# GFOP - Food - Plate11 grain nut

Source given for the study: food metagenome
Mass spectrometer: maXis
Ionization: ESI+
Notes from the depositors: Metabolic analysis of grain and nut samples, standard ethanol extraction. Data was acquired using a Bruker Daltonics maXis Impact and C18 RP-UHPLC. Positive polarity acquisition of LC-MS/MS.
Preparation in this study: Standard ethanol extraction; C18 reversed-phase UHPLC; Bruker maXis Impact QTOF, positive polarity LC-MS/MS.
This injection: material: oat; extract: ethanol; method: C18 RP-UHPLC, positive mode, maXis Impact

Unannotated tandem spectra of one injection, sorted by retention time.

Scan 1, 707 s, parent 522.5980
# mz height
520.5755 110
522.5979 1000

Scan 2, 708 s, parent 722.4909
# mz height
439.2047 92
440.2084 28
495.1777 16
495.2654 685
496.2700 184
497.2732 49
551.3289 908
552.3329 364
553.3361 64
554.3325 10
607.3908 1000
608.3957 441
609.3984 98
610.3970 17
663.4545 767
664.4585 371
665.4604 70
666.4589 12
685.4366 917
686.4385 251
687.4514 16
703.4431 11

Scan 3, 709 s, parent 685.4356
# mz height
685.4357 1000

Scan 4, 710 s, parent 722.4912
# mz height
439.2049 102
440.2088 22
495.2665 618
496.2713 188
497.2741 34
551.3283 762
552.3325 273
553.3347 60
554.3369 12
607.3911 848
608.3942 359
609.3988 68
663.4531 711
664.4557 320
665.4586 56
666.4702 16
685.2976 13
685.4359 1000
686.4398 275
687.4388 13

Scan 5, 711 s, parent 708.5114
# mz height
439.2043 150
440.2060 49
495.2669 747
496.2722 250
497.2666 39
551.3283 904
552.3339 325
553.3326 38
554.3384 29
607.3909 1000
608.3944 396
609.4031 104
663.3533 27
663.4531 679
664.4558 384
665.4572 119
705.4617 36
708.5035 48

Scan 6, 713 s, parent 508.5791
# mz height
507.3332 55
508.5808 1000

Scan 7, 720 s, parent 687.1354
# mz height
616.5053 48
685.4304 313
687.1352 1000

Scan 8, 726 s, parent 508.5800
# mz height
506.5624 30
508.5811 1000

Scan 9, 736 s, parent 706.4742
# mz height
705.4692 130
705.7966 240
706.1479 882
706.4821 1000
706.8134 496

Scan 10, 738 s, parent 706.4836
# mz height
467.3089 63
706.4803 1000

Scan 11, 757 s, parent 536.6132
# mz height
282.2797 44
299.3036 23
536.6134 1000

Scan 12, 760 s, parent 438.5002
# mz height
438.5045 1000

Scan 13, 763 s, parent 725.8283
# mz height
496.3293 46
685.4402 49
725.8276 1000

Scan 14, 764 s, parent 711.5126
# mz height
90.9738 45
643.5272 1000
644.5296 332
645.5312 127

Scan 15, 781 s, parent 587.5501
# mz height
587.5480 1000

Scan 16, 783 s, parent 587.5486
# mz height
587.2972 9
587.3489 10
587.5490 1000
